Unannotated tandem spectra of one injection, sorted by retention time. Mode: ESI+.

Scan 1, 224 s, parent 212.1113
{"mass_to_charge": [77.044, 95.055, 105.040, 106.043, 149.068, 150.072],
 "y": [7, 10, 100, 10, 49, 6]}

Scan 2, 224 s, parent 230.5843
{"mass_to_charge": [77.044, 95.055, 105.040, 106.044, 149.068, 150.072, 161.000, 163.038, 179.012, 197.023, 198.026, 215.034, 216.038],
 "y": [7, 12, 100, 8, 50, 7, 12, 5, 27, 47, 5, 72, 6]}

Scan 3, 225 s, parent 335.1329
{"mass_to_charge": [105.040, 106.043, 149.068, 161.000, 163.037, 179.012, 181.048, 197.023, 207.065, 215.034, 225.077, 230.083, 267.068, 285.080],
 "y": [100, 9, 27, 10, 23, 24, 19, 45, 15, 74, 11, 99, 35, 61]}

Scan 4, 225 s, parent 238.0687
{"mass_to_charge": [77.044, 95.052, 105.039, 106.044, 119.092, 132.979, 149.067, 150.993, 151.994, 169.004, 194.984, 195.022, 212.996, 231.008],
 "y": [12, 16, 100, 8, 5, 6, 30, 69, 6, 34, 7, 6, 12, 6]}

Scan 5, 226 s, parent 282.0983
{"mass_to_charge": [95.052, 105.040, 106.043, 133.108, 145.025, 149.032, 149.068, 160.999, 163.036, 179.009, 197.023, 215.033, 216.036, 267.065],
 "y": [11, 100, 9, 7, 6, 11, 37, 12, 12, 30, 50, 92, 10, 6]}

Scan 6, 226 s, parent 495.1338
{"mass_to_charge": [151.047, 179.012, 185.091, 197.023, 215.034, 249.057, 267.067, 285.036, 285.079, 286.080, 289.153, 301.110, 303.047, 305.043],
 "y": [72, 10, 16, 28, 53, 9, 51, 9, 100, 11, 10, 11, 51, 13]}

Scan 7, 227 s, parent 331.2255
{"mass_to_charge": [105.039, 149.068, 150.070, 197.021, 215.033, 230.081, 329.210, 331.225],
 "y": [37, 100, 11, 4, 7, 5, 6, 80]}

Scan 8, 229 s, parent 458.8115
{"mass_to_charge": [73.032, 89.065, 102.073, 105.038, 124.087, 133.093, 144.086, 149.066, 177.121, 233.090, 234.094, 247.070, 247.101, 251.174],
 "y": [16, 94, 13, 22, 17, 97, 13, 19, 33, 100, 17, 17, 14, 26]}

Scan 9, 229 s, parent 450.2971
{"mass_to_charge": [73.034, 80.059, 89.065, 102.073, 105.041, 124.088, 133.094, 149.067, 163.082, 177.123, 215.035, 233.091, 267.067, 285.083],
 "y": [26, 17, 100, 27, 26, 15, 76, 23, 14, 15, 11, 20, 12, 12]}

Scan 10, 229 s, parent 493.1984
{"mass_to_charge": [179.011, 197.021, 215.034, 233.092, 263.095, 267.068, 281.188, 283.099, 283.163, 285.079, 301.111, 302.116, 303.046, 319.121],
 "y": [10, 21, 31, 10, 14, 35, 12, 25, 17, 62, 100, 15, 35, 30]}

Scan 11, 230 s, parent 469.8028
{"mass_to_charge": [89.065, 105.040, 133.093, 144.084, 149.067, 177.122, 233.086, 240.125, 251.094, 261.123, 263.141, 277.104, 447.257, 467.280],
 "y": [73, 20, 100, 22, 19, 40, 30, 15, 19, 50, 16, 17, 15, 33]}

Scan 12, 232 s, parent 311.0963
{"mass_to_charge": [92.055, 108.050, 127.057, 154.069, 155.077, 156.020, 156.085, 157.088, 173.067, 218.034, 230.091, 245.116, 311.097],
 "y": [21, 37, 4, 11, 8, 40, 100, 6, 8, 8, 5, 12, 18]}

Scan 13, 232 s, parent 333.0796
{"mass_to_charge": [105.039, 149.068, 150.071, 197.022, 215.034, 230.085, 285.078, 333.079],
 "y": [30, 100, 11, 6, 13, 4, 5, 6]}

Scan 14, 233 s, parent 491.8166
{"mass_to_charge": [89.064, 124.086, 133.093, 144.086, 149.066, 177.122, 215.033, 221.150, 233.090, 267.067, 281.150, 285.078, 303.047, 385.074],
 "y": [55, 18, 100, 37, 24, 44, 29, 20, 31, 48, 17, 61, 28, 17]}

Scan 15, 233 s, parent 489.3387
{"mass_to_charge": [89.066, 102.072, 133.093, 144.085, 149.068, 177.121, 215.035, 233.092, 277.115, 281.184, 285.077, 301.114, 303.159, 385.060],
 "y": [76, 21, 100, 33, 42, 48, 26, 42, 46, 26, 21, 32, 26, 36]}

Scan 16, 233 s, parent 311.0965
{"mass_to_charge": [92.055, 108.050, 154.069, 155.077, 156.020, 156.085, 157.088, 173.067, 218.034, 230.092, 245.116, 311.097],
 "y": [26, 41, 11, 8, 40, 100, 7, 9, 7, 5, 11, 14]}

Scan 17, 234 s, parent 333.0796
{"mass_to_charge": [105.039, 149.067, 150.071, 197.022, 215.033],
 "y": [33, 100, 12, 5, 8]}

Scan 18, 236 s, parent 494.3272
{"mass_to_charge": [89.064, 133.093, 149.067, 179.010, 197.022, 215.034, 233.090, 267.066, 281.153, 283.166, 285.079, 301.111, 303.045, 305.043],
 "y": [30, 35, 14, 18, 35, 55, 30, 72, 14, 20, 100, 14, 58, 15]}

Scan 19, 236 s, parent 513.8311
{"mass_to_charge": [89.065, 109.107, 127.045, 133.093, 135.123, 137.104, 144.085, 175.157, 177.120, 193.169, 211.180, 233.091, 285.082, 305.151],
 "y": [42, 37, 30, 38, 67, 27, 22, 27, 27, 68, 100, 28, 24, 42]}

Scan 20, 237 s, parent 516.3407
{"mass_to_charge": [89.065, 102.074, 109.107, 124.088, 127.046, 133.094, 135.124, 137.104, 175.158, 177.122, 193.169, 211.180, 233.091, 305.152],
 "y": [75, 35, 41, 33, 25, 100, 84, 21, 29, 35, 73, 97, 22, 72]}

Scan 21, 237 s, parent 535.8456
{"mass_to_charge": [87.050, 89.065, 102.075, 124.086, 133.093, 144.085, 155.107, 166.099, 177.121, 188.113, 221.150, 233.084, 277.111, 533.315],
 "y": [8, 51, 10, 8, 100, 23, 7, 17, 52, 7, 16, 7, 9, 7]}

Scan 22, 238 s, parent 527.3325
{"mass_to_charge": [87.049, 89.065, 102.073, 124.088, 133.093, 144.084, 177.122, 181.059, 215.034, 221.147, 233.092, 285.081, 317.150, 525.328],
 "y": [9, 80, 9, 16, 100, 12, 40, 9, 9, 7, 15, 10, 8, 7]}

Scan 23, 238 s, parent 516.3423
{"mass_to_charge": [89.065, 133.094, 135.126, 149.142, 177.122, 181.060, 193.169, 211.181, 233.090, 267.071, 277.115, 305.152, 306.156, 307.167],
 "y": [19, 12, 6, 5, 8, 5, 5, 7, 19, 5, 5, 100, 24, 7]}

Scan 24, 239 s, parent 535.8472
{"mass_to_charge": [80.059, 89.066, 102.073, 124.088, 131.077, 133.093, 177.121, 183.112, 259.097, 277.112, 323.162, 325.144, 337.121, 533.314],
 "y": [15, 56, 24, 17, 10, 100, 37, 10, 14, 13, 12, 41, 32, 10]}

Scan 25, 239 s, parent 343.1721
{"mass_to_charge": [105.039, 106.042, 163.084, 164.088, 215.032],
 "y": [100, 5, 81, 12, 6]}

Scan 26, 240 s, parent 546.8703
{"mass_to_charge": [89.065, 133.093, 177.121, 233.091, 337.122, 338.126],
 "y": [8, 11, 5, 15, 100, 17]}

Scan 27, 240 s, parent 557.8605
{"mass_to_charge": [80.060, 87.050, 89.064, 133.093, 144.084, 149.070, 166.101, 177.121, 221.150, 259.097, 277.110, 349.185, 371.096, 555.215],
 "y": [11, 13, 68, 100, 26, 10, 12, 51, 16, 24, 45, 18, 12, 12]}

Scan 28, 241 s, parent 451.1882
{"mass_to_charge": [105.039, 149.067, 215.038, 239.015, 241.087, 259.100, 261.119, 277.111, 278.113, 283.040, 285.078, 449.243, 449.270, 451.186],
 "y": [16, 14, 7, 13, 16, 53, 12, 100, 14, 27, 13, 18, 19, 21]}

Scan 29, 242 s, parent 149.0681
{"mass_to_charge": [77.043, 95.055, 105.041, 106.046, 149.068],
 "y": [23, 32, 100, 7, 18]}

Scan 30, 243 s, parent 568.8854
{"mass_to_charge": [80.059, 87.049, 89.066, 102.073, 124.087, 133.093, 146.105, 149.069, 177.123, 221.150, 285.078, 287.074, 361.184, 567.331],
 "y": [10, 16, 69, 35, 18, 100, 11, 10, 39, 10, 13, 13, 10, 20]}

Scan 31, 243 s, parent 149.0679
{"mass_to_charge": [77.043, 95.055, 105.041, 106.045, 149.068],
 "y": [22, 33, 100, 8, 17]}

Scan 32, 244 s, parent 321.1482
{"mass_to_charge": [105.039, 123.052, 149.070, 197.022, 215.035, 229.089, 319.122, 319.174, 321.149],
 "y": [8, 2, 4, 5, 6, 2, 2, 2, 100]}

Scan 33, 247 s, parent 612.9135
{"mass_to_charge": [89.066, 107.055, 124.088, 133.059, 133.093, 144.086, 155.109, 177.122, 221.147, 281.168, 283.186, 337.126, 610.369, 611.366],
 "y": [54, 11, 21, 17, 100, 14, 13, 45, 14, 14, 39, 12, 11, 25]}

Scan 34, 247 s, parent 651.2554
{"mass_to_charge": [337.123, 338.126, 648.398, 648.900],
 "y": [100, 19, 14, 8]}

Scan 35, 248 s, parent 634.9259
{"mass_to_charge": [89.064, 102.073, 123.047, 124.088, 133.093, 144.085, 155.109, 177.122, 221.151, 323.163, 323.201, 337.122, 365.150, 633.382],
 "y": [65, 14, 9, 13, 100, 10, 13, 40, 11, 9, 14, 18, 10, 10]}

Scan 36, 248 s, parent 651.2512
{"mass_to_charge": [337.121, 338.126, 648.394, 648.897],
 "y": [100, 20, 15, 9]}

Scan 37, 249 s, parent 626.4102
{"mass_to_charge": [87.048, 89.065, 102.075, 117.097, 124.087, 133.094, 151.048, 177.122, 365.154, 435.114, 541.034, 559.048, 623.061, 624.063],
 "y": [4, 20, 7, 4, 7, 27, 4, 14, 4, 4, 7, 5, 100, 25]}

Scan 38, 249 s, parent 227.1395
{"mass_to_charge": [79.058, 81.076, 93.075, 95.054, 95.090, 105.040, 105.074, 107.056, 107.091, 135.124, 145.109, 149.067, 163.120, 215.031],
 "y": [21, 11, 29, 17, 22, 100, 10, 16, 21, 43, 38, 67, 28, 12]}

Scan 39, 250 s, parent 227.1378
{"mass_to_charge": [79.059, 81.074, 91.058, 93.074, 95.053, 95.090, 105.038, 105.074, 107.054, 107.091, 135.122, 145.109, 149.066, 163.119],
 "y": [14, 14, 17, 25, 16, 33, 100, 15, 16, 12, 27, 25, 87, 19]}

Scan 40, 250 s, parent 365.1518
{"mass_to_charge": [91.058, 105.039, 114.042, 149.066, 160.051, 197.021, 215.029, 217.074, 220.053, 243.111, 249.121, 285.075, 363.195, 365.154],
 "y": [10, 19, 11, 19, 30, 9, 16, 10, 19, 9, 11, 14, 20, 100]}

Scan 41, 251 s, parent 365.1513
{"mass_to_charge": [105.037, 119.090, 123.048, 125.102, 149.063, 197.021, 215.031, 217.074, 220.049, 239.013, 267.069, 349.211, 363.196, 365.151],
 "y": [20, 7, 6, 9, 6, 16, 21, 9, 5, 8, 7, 7, 23, 100]}

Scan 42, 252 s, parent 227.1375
{"mass_to_charge": [77.044, 91.059, 95.054, 105.039, 106.041, 109.106, 119.054, 120.058, 123.085, 149.066, 149.103, 150.070, 150.990, 215.035],
 "y": [6, 13, 12, 100, 8, 6, 35, 5, 7, 80, 5, 12, 6, 11]}

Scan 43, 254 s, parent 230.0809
{"mass_to_charge": [77.043, 95.054, 105.039, 106.042, 133.023, 137.103, 149.066, 150.069, 185.092, 197.018, 201.090, 215.032, 219.097, 221.115],
 "y": [5, 5, 100, 13, 5, 6, 62, 10, 5, 9, 5, 20, 5, 8]}

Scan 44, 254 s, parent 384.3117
{"mass_to_charge": [105.038, 185.094, 203.102, 211.074, 219.100, 220.096, 221.116, 229.086, 247.097, 248.100, 265.109, 266.107, 282.096, 285.078],
 "y": [12, 17, 21, 9, 9, 9, 36, 38, 100, 13, 43, 11, 10, 10]}

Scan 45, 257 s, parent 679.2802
{"mass_to_charge": [335.197, 337.119, 338.122, 365.151, 366.156],
 "y": [4, 56, 12, 100, 22]}

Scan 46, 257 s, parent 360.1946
{"mass_to_charge": [105.038, 106.040, 163.082, 164.086, 215.031],
 "y": [94, 5, 100, 12, 5]}

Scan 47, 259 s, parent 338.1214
{"mass_to_charge": [105.040, 121.100, 149.064, 155.090, 179.013, 197.021, 209.127, 215.031, 233.050, 285.075, 335.193, 336.197, 338.119],
 "y": [40, 20, 41, 16, 20, 39, 17, 100, 17, 17, 29, 94, 55]}

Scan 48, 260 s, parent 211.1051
{"mass_to_charge": [77.042, 95.054, 105.038, 106.041, 149.066],
 "y": [4, 10, 100, 5, 50]}

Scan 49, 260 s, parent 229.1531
{"mass_to_charge": [77.043, 81.076, 95.090, 105.038, 106.043, 149.020, 149.066, 150.070, 179.006, 197.021, 215.034],
 "y": [6, 7, 5, 100, 9, 6, 73, 5, 5, 10, 26]}

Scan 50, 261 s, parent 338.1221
{"mass_to_charge": [105.037, 121.103, 149.063, 163.119, 179.011, 197.020, 215.032, 267.070, 285.078, 335.198, 336.200, 338.120],
 "y": [16, 8, 12, 10, 19, 16, 41, 16, 10, 41, 100, 40]}

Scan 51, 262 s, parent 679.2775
{"mass_to_charge": [335.197, 337.118, 338.121, 365.151, 366.154],
 "y": [6, 57, 10, 100, 22]}

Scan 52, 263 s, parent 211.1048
{"mass_to_charge": [77.042, 95.053, 105.039, 106.042, 149.066, 150.069],
 "y": [6, 11, 100, 6, 52, 4]}

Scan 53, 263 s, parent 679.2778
{"mass_to_charge": [337.118, 338.121, 365.150, 366.154, 465.193],
 "y": [49, 10, 100, 22, 5]}

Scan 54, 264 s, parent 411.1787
{"mass_to_charge": [95.054, 105.036, 105.075, 107.091, 131.091, 149.063, 149.102, 167.112, 209.127, 231.110, 291.131, 351.155, 352.156, 411.179],
 "y": [11, 9, 7, 19, 42, 8, 60, 7, 14, 23, 47, 100, 16, 96]}

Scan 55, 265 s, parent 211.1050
{"mass_to_charge": [77.043, 95.053, 105.038, 106.042, 149.066, 150.070],
 "y": [8, 13, 100, 6, 48, 4]}

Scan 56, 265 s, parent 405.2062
{"mass_to_charge": [95.054, 105.038, 105.074, 107.088, 123.085, 125.065, 125.103, 131.091, 149.066, 149.103, 199.104, 227.137, 245.149, 405.205],
 "y": [17, 20, 17, 14, 24, 14, 21, 63, 21, 100, 18, 45, 22, 80]}

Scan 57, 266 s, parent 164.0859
{"mass_to_charge": [77.043, 95.053, 105.039, 106.043],
 "y": [19, 28, 100, 7]}

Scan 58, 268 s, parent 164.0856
{"mass_to_charge": [77.042, 95.053, 105.040, 106.044],
 "y": [19, 35, 100, 6]}

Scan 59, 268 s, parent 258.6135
{"mass_to_charge": [105.038, 106.042, 151.033, 160.998, 163.083, 164.085, 179.009, 197.020, 215.031, 216.035],
 "y": [100, 11, 4, 7, 34, 6, 17, 29, 42, 4]}

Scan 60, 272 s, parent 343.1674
{"mass_to_charge": [105.038, 106.040, 131.007, 149.017, 163.083, 164.085, 197.019, 215.032, 258.117, 269.115, 287.125],
 "y": [100, 6, 5, 8, 95, 12, 6, 5, 5, 5, 4]}

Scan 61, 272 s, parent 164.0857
{"mass_to_charge": [77.043, 95.053, 105.040, 106.043],
 "y": [20, 29, 100, 8]}

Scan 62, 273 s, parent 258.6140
{"mass_to_charge": [95.054, 105.038, 106.042, 160.998, 163.082, 164.086, 179.009, 197.020, 215.032, 216.035],
 "y": [7, 100, 9, 10, 35, 5, 23, 44, 67, 6]}

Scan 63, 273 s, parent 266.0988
{"mass_to_charge": [77.042, 95.054, 105.039, 106.043, 130.985, 148.996, 150.991, 163.083, 169.002, 191.024, 209.035, 212.994, 231.003, 253.025],
 "y": [10, 13, 100, 10, 15, 21, 80, 13, 39, 15, 33, 20, 9, 27]}

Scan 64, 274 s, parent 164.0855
{"mass_to_charge": [77.042, 95.053, 105.039, 106.043],
 "y": [21, 33, 100, 7]}

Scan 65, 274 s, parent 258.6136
{"mass_to_charge": [95.054, 105.038, 106.042, 160.999, 163.082, 179.009, 197.020, 215.031, 216.034],
 "y": [5, 100, 11, 6, 31, 22, 40, 62, 5]}

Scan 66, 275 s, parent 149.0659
{"mass_to_charge": [77.043, 95.054, 105.039, 106.043, 149.066],
 "y": [21, 29, 100, 7, 16]}

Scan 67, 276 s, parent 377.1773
{"mass_to_charge": [105.038, 145.076, 160.998, 179.009, 191.067, 197.020, 197.091, 206.097, 209.077, 215.031, 258.112, 277.087, 295.097, 313.108],
 "y": [28, 7, 9, 24, 11, 46, 19, 9, 14, 79, 100, 7, 43, 27]}

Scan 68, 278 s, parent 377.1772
{"mass_to_charge": [105.038, 145.077, 160.998, 179.009, 191.067, 197.020, 197.092, 206.097, 209.077, 215.032, 258.112, 277.087, 295.098, 313.109],
 "y": [22, 9, 10, 22, 11, 42, 23, 13, 13, 70, 100, 9, 52, 31]}

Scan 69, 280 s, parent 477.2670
{"mass_to_charge": [105.038, 117.096, 163.082, 164.086, 239.138, 240.142],
 "y": [20, 9, 100, 12, 27, 5]}

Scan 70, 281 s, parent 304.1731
{"mass_to_charge": [105.038, 160.998, 179.009, 191.068, 197.020, 215.031, 229.084, 231.099, 233.040, 247.093, 251.107, 269.116, 287.128, 295.097],
 "y": [35, 12, 19, 13, 66, 100, 14, 39, 14, 27, 13, 63, 79, 12]}

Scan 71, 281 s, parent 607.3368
{"mass_to_charge": [261.120, 269.116, 277.227, 287.129, 295.236, 351.200, 365.150, 366.154, 367.152, 369.208, 370.212, 387.220, 388.222, 607.335],
 "y": [7, 8, 11, 11, 9, 8, 13, 15, 6, 37, 8, 100, 23, 9]}

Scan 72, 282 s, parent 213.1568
{"mass_to_charge": [77.043, 79.058, 81.074, 91.058, 93.074, 95.054, 95.088, 105.039, 105.074, 106.042, 107.090, 131.091, 133.107, 149.066],
 "y": [13, 15, 18, 13, 14, 16, 6, 100, 9, 6, 8, 11, 6, 37]}

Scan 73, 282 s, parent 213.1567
{"mass_to_charge": [67.059, 77.041, 79.058, 81.074, 91.059, 93.073, 95.053, 95.090, 105.038, 106.040, 107.090, 131.091, 149.065, 150.071],
 "y": [5, 12, 9, 14, 7, 7, 10, 6, 100, 8, 8, 6, 41, 4]}

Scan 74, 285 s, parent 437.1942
{"mass_to_charge": [105.038, 117.073, 131.090, 147.085, 149.066, 191.076, 235.140, 313.111, 317.146, 377.170, 417.274, 435.177, 435.286, 437.191],
 "y": [14, 11, 7, 9, 7, 8, 10, 8, 13, 30, 10, 34, 100, 35]}

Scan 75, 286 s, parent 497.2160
{"mass_to_charge": [175.118, 259.104, 261.119, 262.124, 377.169, 437.193, 497.216],
 "y": [5, 11, 100, 11, 7, 12, 10]}

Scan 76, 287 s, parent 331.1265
{"mass_to_charge": [105.038, 149.065, 150.069, 331.126],
 "y": [37, 100, 8, 29]}

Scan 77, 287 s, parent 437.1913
{"mass_to_charge": [175.118, 235.141, 317.147, 377.170, 435.177, 437.189],
 "y": [10, 19, 5, 13, 100, 9]}

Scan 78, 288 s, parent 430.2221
{"mass_to_charge": [105.037, 113.064, 117.074, 131.091, 133.107, 147.088, 149.065, 150.069, 157.107, 175.119, 227.137, 235.141, 236.146, 245.147],
 "y": [17, 5, 4, 7, 11, 5, 100, 10, 6, 37, 7, 71, 5, 5]}

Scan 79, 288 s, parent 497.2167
{"mass_to_charge": [117.074, 175.118, 259.103, 260.105, 261.119, 262.122, 317.147, 377.169, 437.193, 438.198, 497.215],
 "y": [7, 8, 100, 15, 85, 12, 7, 12, 17, 4, 17]}

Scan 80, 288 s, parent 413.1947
{"mass_to_charge": [97.107, 105.037, 113.065, 125.101, 133.106, 135.085, 149.066, 150.067, 171.110, 175.119, 189.121, 215.030, 235.143, 296.109],
 "y": [5, 17, 6, 21, 7, 5, 100, 8, 6, 11, 10, 9, 18, 6]}

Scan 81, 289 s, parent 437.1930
{"mass_to_charge": [125.100, 126.105, 175.118, 189.117, 190.124, 227.136, 228.140, 235.142, 245.147, 246.153, 377.170, 435.176, 435.253, 437.193],
 "y": [22, 12, 12, 11, 14, 18, 14, 23, 15, 19, 24, 100, 15, 16]}

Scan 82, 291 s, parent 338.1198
{"mass_to_charge": [105.036, 106.039, 149.066, 159.121, 163.077, 167.076, 179.008, 197.019, 209.083, 212.994, 215.029, 285.078, 336.246, 338.119],
 "y": [100, 13, 21, 14, 14, 17, 18, 46, 18, 22, 59, 13, 16, 57]}

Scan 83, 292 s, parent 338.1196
{"mass_to_charge": [105.039, 107.090, 109.106, 135.051, 145.110, 149.100, 153.094, 160.994, 169.000, 197.020, 215.029, 253.026, 263.093, 338.121],
 "y": [72, 20, 18, 22, 26, 22, 22, 22, 23, 32, 53, 23, 35, 100]}

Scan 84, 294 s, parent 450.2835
{"mass_to_charge": [105.037, 125.100, 149.065, 153.098, 163.080, 171.108, 189.117, 215.031, 227.135, 228.139, 245.145, 397.242, 415.247, 447.246],
 "y": [19, 40, 15, 10, 10, 23, 34, 9, 100, 10, 44, 10, 32, 8]}

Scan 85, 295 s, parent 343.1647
{"mass_to_charge": [105.037, 106.042, 156.087, 163.081, 164.085],
 "y": [93, 11, 6, 100, 7]}

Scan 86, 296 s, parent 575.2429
{"mass_to_charge": [261.118, 262.122, 285.110, 337.116, 338.119, 365.147],
 "y": [50, 7, 5, 100, 19, 16]}

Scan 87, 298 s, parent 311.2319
{"mass_to_charge": [93.073, 95.088, 97.068, 105.037, 109.105, 121.105, 149.064, 149.100, 165.096, 193.129, 197.017, 215.029, 235.090, 293.221],
 "y": [6, 7, 6, 53, 6, 7, 100, 6, 6, 7, 6, 14, 7, 6]}

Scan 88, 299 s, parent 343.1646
{"mass_to_charge": [95.090, 105.037, 106.041, 125.101, 135.048, 149.064, 163.081, 164.085, 179.076, 211.139, 215.030, 285.109, 293.221],
 "y": [5, 100, 7, 5, 9, 14, 92, 6, 17, 12, 5, 7, 6]}

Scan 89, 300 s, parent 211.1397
{"mass_to_charge": [77.042, 81.037, 95.053, 105.037, 106.041, 149.064],
 "y": [5, 4, 17, 100, 6, 46]}

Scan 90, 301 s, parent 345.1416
{"mass_to_charge": [105.037, 106.041, 125.100, 135.048, 149.064, 163.081, 164.085, 179.076, 193.129, 211.139, 215.032, 285.110, 293.224, 345.143],
 "y": [100, 12, 8, 21, 28, 91, 10, 29, 11, 17, 7, 7, 14, 27]}

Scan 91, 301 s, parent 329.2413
{"mass_to_charge": [95.089, 105.038, 109.105, 121.105, 125.100, 133.106, 139.116, 149.065, 151.117, 155.112, 157.128, 193.128, 211.139, 293.220],
 "y": [5, 39, 13, 6, 5, 5, 11, 100, 10, 7, 16, 12, 12, 18]}

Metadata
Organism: Homo sapiens
MS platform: maXis
Preparation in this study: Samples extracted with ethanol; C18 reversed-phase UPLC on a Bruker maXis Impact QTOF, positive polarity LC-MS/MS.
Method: C18 RP-UPLC maXis Impact positive mode
Material: oral cavity swab
Clinical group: healthy late preterm infant
Keywords: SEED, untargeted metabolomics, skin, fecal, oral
